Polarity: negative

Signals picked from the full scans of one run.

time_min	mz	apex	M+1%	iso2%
4.98	187.941	4.1e1	-	-
4.98	340.074	3.7e1	-	-
4.98	467.931	2.1e1	-	-
4.98	150.032	1.8e1	-	-
4.98	786.974	1.7e1	-	-
4.98	307.170	1.7e1	-	-
4.98	457.968	1.1e1	-	-
4.98	1135.051	1.0e1	-	-
4.98	191.074	8.1e0	-	-
4.99	421.992	5.9e1	-	-
4.99	680.146	5.1e1	-	-
4.99	1126.076	4.8e1	54	48
4.99	533.170	4.6e1	-	-
4.99	766.018	3.5e1	-	-
4.99	802.991	3.2e1	-	-
4.99	699.115	2.9e1	-	-
4.99	823.949	9.1e0	-	-
5.00	143.951	4.2e1	-	-
5.00	748.055	3.0e1	-	-
5.00	348.999	2.9e1	-	-
5.00	767.035	2.7e1	-	-
5.00	221.904	2.1e1	-	-
5.00	398.969	1.5e1	-	-
5.00	397.967	1.4e1	-	-
5.00	820.942	1.2e1	-	-
5.02	116.929	4.4e1	-	-
5.03	467.056	1.5e1	-	-
5.04	517.127	5.1e1	-	-
5.04	807.292	1.3e1	-	-
5.04	114.949	8.1e0	-	-
5.05	429.107	9.1e0	-	-
5.06	729.233	1.8e1	-	-
5.07	438.991	2.5e1	-	-
5.07	132.867	9.6e0	-	-
5.07	635.193	9.1e0	-	-
5.07	146.940	7.3e0	-	-
5.07	618.111	3.6e1	-	-
5.08	498.161	1.8e1	-	-
5.09	389.119	4.4e1	25	-
5.09	102.948	2.0e1	-	-
5.09	151.042	7.1e0	-	-
5.10	207.030	3.7e1	-	-
5.10	807.278	3.1e1	-	-
5.10	119.050	2.5e1	-	-
5.10	183.016	1.5e1	-	-
5.11	533.088	9.1e0	-	-
5.12	367.169	2.3e1	-	-
5.13	591.182	2.2e1	-	-
5.13	164.044	2.1e1	-	-
5.13	134.870	1.4e1	-	-
5.13	610.077	1.1e1	-	-
5.13	179.070	1.0e1	-	-
5.13	695.161	8.9e0	-	-
5.13	174.831	8.7e0	-	-
5.14	656.103	2.0e1	-	-
5.14	145.936	1.0e1	-	-
5.14	729.241	8.1e0	-	-
5.15	257.125	2.6e1	-	-
5.16	127.872	8.6e0	-	-
5.16	134.984	8.5e0	-	-
5.17	753.226	8.1e0	-	-
5.17	779.323	7.1e0	-	-
5.18	170.838	1.9e1	-	-
5.18	823.317	1.0e1	-	-
5.19	439.157	1.8e1	33	-
5.19	517.133	1.5e1	-	-
5.20	533.161	3.5e1	-	-
5.20	117.927	1.5e1	-	-
5.21	172.834	2.1e1	-	-
5.22	537.336	1.9e1	-	-
5.23	823.279	1.1e1	-	-
5.23	449.152	1.3e1	-	-
5.23	101.943	8.5e0	-	-
5.24	121.028	3.0e1	-	-
5.24	979.331	1.3e1	-	-
5.24	357.130	1.0e1	-	-
5.25	134.867	1.2e1	-	-
5.25	100.929	9.9e0	-	-
5.26	763.282	1.9e1	-	-
5.26	979.392	7.1e0	-	-
5.27	515.006	5.0e1	-	-
5.27	414.087	3.1e1	-	-
5.27	174.828	1.5e1	-	-
5.27	550.070	1.0e1	-	-
5.28	562.009	6.0e1	-	-
5.28	481.080	4.7e1	-	-
5.28	533.016	4.5e1	-	-
5.28	532.061	3.7e1	-	-
5.28	385.151	2.7e1	-	-
5.28	537.323	2.2e1	-	-
5.28	168.838	2.0e1	-	-
5.28	610.992	1.5e1	-	-
5.28	761.258	1.4e1	-	-
5.28	775.214	1.3e1	-	-
5.28	578.003	1.1e1	-	-
5.28	501.160	6.3e1	-	-
5.28	978.099	3.2e1	-	-
5.28	550.984	2.8e1	-	-
5.28	170.835	2.6e1	-	-
5.28	927.198	2.2e1	-	-
5.28	186.861	9.8e0	-	-
5.29	731.061	2.0e1	-	-
5.29	559.013	1.8e1	-	-
5.29	152.896	1.5e1	-	-
5.30	470.143	1.3e1	-	-
5.31	223.062	5.5e1	-	-
5.32	102.950	2.1e1	-	-
5.32	535.147	1.5e1	-	-
5.33	577.008	2.7e1	-	-
5.33	725.173	1.5e1	-	-
5.33	660.260	9.1e0	-	-
5.33	132.870	7.1e0	-	-
5.33	708.096	7.1e0	-	-
5.34	235.097	4.0e1	-	-
5.34	797.290	2.4e1	-	-
5.34	923.277	1.2e1	-	-
5.34	759.238	2.6e1	-	-
5.34	601.223	1.6e1	-	-
5.35	821.324	5.3e1	-	-
5.36	825.286	1.1e1	-	-
5.37	537.312	9.1e0	-	-
5.37	772.095	8.1e0	-	-
5.38	134.870	1.3e1	-	-
5.39	179.106	2.9e1	-	-
5.39	117.928	1.2e1	-	-
5.39	428.114	1.1e1	-	-
5.39	160.844	1.2e1	-	-
5.39	571.251	1.0e1	-	-
5.40	484.065	3.1e1	-	-
5.40	125.872	1.8e1	-	-
5.40	519.169	9.1e0	-	-
5.41	501.148	3.9e1	-	-
5.41	680.114	9.1e0	-	-
5.42	174.833	1.2e1	-	-
5.42	103.917	9.1e0	-	-
5.42	115.005	8.1e0	-	-
5.43	717.096	1.5e1	-	-
5.43	439.066	1.0e1	-	-
5.43	699.275	8.7e0	-	-
5.43	160.835	7.3e0	-	-
5.44	690.083	3.5e1	-	-
5.44	793.284	8.1e0	-	-
5.45	736.091	5.2e1	-	-
5.45	691.098	4.8e1	-	-
5.45	136.870	1.1e1	-	-
5.45	701.102	1.1e1	-	-
5.45	183.017	1.0e1	-	-
5.45	349.086	9.1e0	-	-
5.46	115.920	1.5e1	-	-
5.47	134.985	9.1e0	-	-
5.49	681.370	3.4e1	-	-
5.50	403.137	2.1e1	-	-
5.50	757.243	1.9e1	-	-
5.50	678.159	1.6e1	-	-
5.50	133.017	1.2e1	-	-
5.50	164.050	8.1e0	-	-
5.51	679.119	1.2e1	-	-
5.51	187.100	1.1e1	-	-
5.52	102.947	2.8e1	-	-
5.53	170.834	2.5e1	-	-
5.53	789.256	9.1e0	-	-
5.54	385.147	1.6e1	-	-
5.54	134.868	1.1e1	-	-
5.54	755.255	7.1e0	-	-
5.54	615.202	7.1e0	-	-
5.56	535.303	2.8e1	-	-
5.56	758.231	1.2e1	-	-
5.57	100.934	1.1e1	-	-
5.58	172.831	2.6e1	-	-
5.59	537.329	9.4e0	-	-
5.59	160.838	8.1e0	-	-
5.59	122.895	8.1e0	-	-
5.60	137.009	4.2e1	-	-
5.60	127.870	2.0e1	-	-
5.60	103.919	1.2e1	-	-
5.60	206.965	1.0e1	-	-
5.61	677.128	2.5e1	-	-
5.61	146.941	1.1e1	-	-
5.61	117.930	1.1e1	-	-
5.61	795.280	7.3e0	-	-
5.61	116.928	5.7e1	-	-
5.61	591.179	4.4e1	-	-
5.61	759.243	1.0e1	-	-
5.64	172.834	2.5e1	-	-
5.65	753.230	7.1e0	-	-
5.66	523.343	3.0e1	-	-
5.66	114.948	8.1e0	-	-
5.67	225.113	5.9e1	-	-
5.67	100.930	1.0e1	-	-
5.67	133.011	9.3e0	-	-
5.67	794.286	8.8e0	-	-
5.69	102.951	2.6e1	-	-
5.70	543.172	4.0e1	-	-
5.70	172.827	2.1e1	-	-
5.70	136.882	9.1e0	-	-
5.71	162.838	1.3e1	-	-
5.71	195.812	9.1e0	-	-
5.72	493.098	1.5e1	-	-
5.72	603.282	2.8e1	-	-
5.72	587.148	2.6e1	-	-
